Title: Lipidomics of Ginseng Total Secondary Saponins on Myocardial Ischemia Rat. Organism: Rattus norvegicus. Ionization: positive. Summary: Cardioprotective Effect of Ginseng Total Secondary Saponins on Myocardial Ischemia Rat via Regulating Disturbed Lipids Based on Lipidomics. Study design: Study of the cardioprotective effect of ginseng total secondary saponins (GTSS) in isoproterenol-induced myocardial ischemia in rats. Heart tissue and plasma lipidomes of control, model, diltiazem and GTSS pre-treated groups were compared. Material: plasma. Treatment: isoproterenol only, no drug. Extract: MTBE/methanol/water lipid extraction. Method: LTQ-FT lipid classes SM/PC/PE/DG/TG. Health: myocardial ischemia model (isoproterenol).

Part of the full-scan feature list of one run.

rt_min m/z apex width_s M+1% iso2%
3.17 588.410 3.8e3 10 - -
3.22 815.583 1.9e3 9 - -
3.28 696.539 5.9e3 4 - -
3.39 566.428 2.6e3 14 - -
3.48 927.662 5.9e3 7 - -
3.93 703.500 1.1e3 10 - -
5.15 703.501 1.8e3 9 - -
5.15 696.539 9.9e2 5 - -
5.21 680.516 3.4e3 20 - -
5.68 566.428 2.3e3 11 - -
5.70 792.595 7.5e3 5 42 -
5.70 431.277 4.8e3 5 - -
5.70 696.538 2.0e3 17 - -
5.75 927.662 1.8e3 12 - -
5.77 703.500 2.0e3 33 - -
6.01 415.212 6.7e3 4 - -
6.05 696.537 1.2e3 9 - -
6.12 793.600 1.8e3 13 - -
6.41 577.134 6.8e3 5 - -
6.41 703.501 3.0e3 12 - -
6.74 793.599 1.6e3 11 - -
6.77 468.309 2.6e3 4 - -
6.92 696.538 1.8e3 22 - -
7.23 681.518 1.6e3 19 - -
7.28 512.335 4.0e3 5 - -
7.30 588.410 6.6e3 33 - -
7.32 927.662 5.3e3 14 - -
7.37 638.330 5.4e3 6 - -
7.39 589.413 1.9e3 13 - -
7.43 566.428 3.5e3 22 - -
7.44 496.340 4.3e3 6 - -
7.49 696.538 3.9e3 7 - -
7.51 482.309 2.8e3 6 - -
7.52 544.363 3.2e3 5 - -
7.54 504.306 6.0e3 8 - -
8.32 522.330 6.5e3 12 - -
8.38 522.289 4.4e3 5 - -
8.38 522.316 4.2e3 9 - -
8.40 522.300 6.6e3 7 - -
8.40 523.334 5.8e3 6 - -
8.59 497.343 3.4e3 11 - -
8.66 927.662 6.6e3 14 - -
8.72 530.358 5.7e3 4 - -
8.72 506.361 5.4e3 5 - -
8.83 404.236 2.1e3 10 - -
8.85 588.410 5.7e3 11 - -
8.88 594.161 4.2e3 11 - -
8.88 816.583 3.6e3 4 - -
8.96 696.535 6.2e3 9 - -
8.96 524.461 3.4e3 6 - -
9.60 703.500 6.1e3 13 - -
9.65 594.160 2.7e3 7 - -
9.91 403.233 7.4e3 41 - -
9.91 566.428 6.8e3 34 - -
10.03 578.418 2.9e3 4 - -
10.07 574.384 4.2e3 5 - -
10.10 589.413 2.2e3 5 - -
10.12 681.516 2.8e3 10 - -
10.14 876.661 5.2e3 4 - -
10.14 827.440 2.9e3 5 - -
10.22 810.625 3.9e3 8 - -
10.27 816.584 5.8e3 23 - -
10.30 700.556 6.3e3 6 - -
10.35 566.419 6.0e3 4 - -
10.37 681.518 5.3e3 20 - -
10.38 604.434 5.5e3 7 - -
10.41 594.161 4.6e3 14 - -
10.45 701.470 2.8e3 8 - -
10.61 590.454 5.5e3 5 - -
10.76 570.400 5.0e3 5 - -
10.78 992.746 7.8e3 5 47 -
10.85 545.402 6.3e3 7 - -
11.07 566.455 7.5e3 4 - -
11.12 552.484 5.9e3 7 - -
11.19 816.495 3.1e3 8 - -
11.22 441.188 3.8e3 12 - -
11.24 815.492 5.8e3 27 - -
11.29 681.518 3.9e3 7 - -
11.32 817.558 5.8e3 6 41 -
11.42 681.519 4.1e3 6 - -
11.42 816.495 4.1e3 9 - -
11.50 419.316 3.5e3 8 - -
11.52 719.569 7.3e3 6 - -
11.57 831.574 7.4e3 9 64 -
11.57 441.189 3.2e3 7 - -
11.59 442.389 2.0e3 6 - -
11.62 447.345 5.1e3 8 - -
13.49 809.585 6.1e3 6 - -
13.81 927.664 5.8e3 6 - -
13.92 801.683 6.7e3 7 - -
13.92 783.573 6.7e3 6 - -
14.00 967.712 4.3e3 5 - -
14.30 810.627 6.0e3 11 - -
16.70 924.803 6.9e3 10 - -
16.76 413.266 5.5e3 5 - -
16.79 783.572 5.9e3 8 - -
16.89 815.700 5.1e3 7 - -
17.16 806.569 6.7e3 10 - -
17.23 813.685 6.4e3 8 - -
17.26 877.805 7.0e3 29 - -
17.26 867.777 6.6e3 8 - -
17.32 679.490 3.4e3 8 - -
17.43 806.569 6.2e3 21 - -
17.54 920.769 6.8e3 8 - -
17.54 413.266 5.1e3 8 - -
17.55 403.233 7.3e3 10 - -
17.57 922.787 5.8e3 7 - -
17.59 898.789 6.8e3 9 - -
17.80 717.466 6.4e3 14 - -
17.82 920.770 6.9e3 23 - -
17.98 589.413 6.7e3 10 - -
17.99 403.233 6.3e3 9 - -
18.01 806.568 7.1e3 7 - -
18.04 922.870 7.8e3 9 - -
18.04 794.601 7.7e3 13 - -
18.24 810.624 6.1e3 13 - -
18.31 403.232 7.7e3 23 - -
18.37 794.602 5.6e3 9 - -
18.37 717.467 5.5e3 15 - -
18.40 679.490 4.2e3 9 - -
18.46 922.787 5.5e3 7 - -
18.51 810.626 5.1e3 9 - -
18.70 876.803 6.4e3 8 - -
18.70 804.547 6.1e3 5 - -
18.76 806.569 7.6e3 13 - -
18.79 922.786 5.7e3 7 - -
18.82 813.685 6.7e3 16 - -
18.82 425.209 3.0e3 9 - -
18.89 1038.943 7.2e3 8 51 -
18.92 794.602 6.3e3 16 - -
19.01 403.232 6.1e3 25 - -
19.06 589.413 6.4e3 56 - -
19.06 875.790 6.3e3 11 - -
19.08 475.325 6.0e3 16 - -
19.14 810.626 6.7e3 50 - -
19.17 873.775 5.2e3 6 - -
19.44 783.572 5.2e3 9 - -
19.46 815.493 3.5e3 5 - -
19.50 429.240 4.3e3 10 - -
19.60 806.569 7.7e3 21 - -
19.60 875.790 5.1e3 16 - -
19.73 894.885 6.6e3 5 - -
19.73 679.490 3.6e3 20 - -
19.77 794.603 6.0e3 21 - -
19.93 813.685 6.0e3 7 - -
19.95 475.325 3.9e3 6 - -
20.03 441.189 5.5e3 9 - -
20.03 429.240 4.1e3 11 - -
20.07 875.790 4.3e3 14 - -
20.09 679.489 3.6e3 15 - -
20.12 810.625 5.9e3 20 - -
20.22 454.293 5.9e3 23 - -
20.23 815.492 4.1e3 17 - -
20.28 426.218 5.7e3 16 - -
20.34 834.599 5.6e3 5 - -
20.34 813.684 4.6e3 21 - -
20.49 875.789 4.8e3 11 - -
20.49 567.431 4.0e3 7 - -
20.58 1030.973 5.4e3 9 - -
20.65 783.572 4.4e3 14 - -
20.66 1005.963 5.6e3 5 - -
20.81 813.685 5.1e3 10 - -
20.84 804.546 6.9e3 19 - -
20.84 475.325 6.6e3 11 - -
20.90 454.293 4.0e3 10 - -
20.93 441.188 4.3e3 17 - -
20.95 834.599 4.6e3 7 - -
20.95 679.489 3.5e3 12 - -
21.01 815.491 3.5e3 16 - -
21.06 1019.978 6.8e3 12 - -
21.11 403.232 5.9e3 9 - -
21.14 834.599 4.7e3 7 - -
21.16 993.963 6.6e3 6 - -
21.22 454.293 4.5e3 16 - -
21.23 804.548 4.9e3 5 - -
21.25 783.572 6.3e3 24 - -
21.30 680.495 2.5e3 7 - -
21.36 875.790 4.2e3 8 - -
21.38 403.233 4.6e3 7 - -
21.54 454.293 5.6e3 17 - -
21.67 872.770 6.4e3 14 - -
21.76 874.786 5.4e3 12 - -
21.83 429.240 7.3e3 14 - -
21.83 403.233 4.6e3 13 - -
21.92 804.545 5.0e3 16 - -
22.03 679.489 4.1e3 15 - -
22.05 872.770 5.1e3 8 - -
22.07 1047.007 7.2e3 11 - -
22.14 794.601 5.8e3 16 - -
22.19 681.518 6.8e3 6 - -
22.19 804.546 5.7e3 9 - -
22.21 810.626 7.6e3 44 - -
22.29 834.601 3.9e3 11 - -
22.32 815.490 4.8e3 20 - -
22.38 441.189 4.5e3 15 - -
22.40 804.547 4.6e3 21 - -
22.45 441.188 3.4e3 12 - -
22.48 403.233 3.7e3 11 - -
22.50 703.500 4.5e3 4 - -
22.62 717.467 3.6e3 6 - -
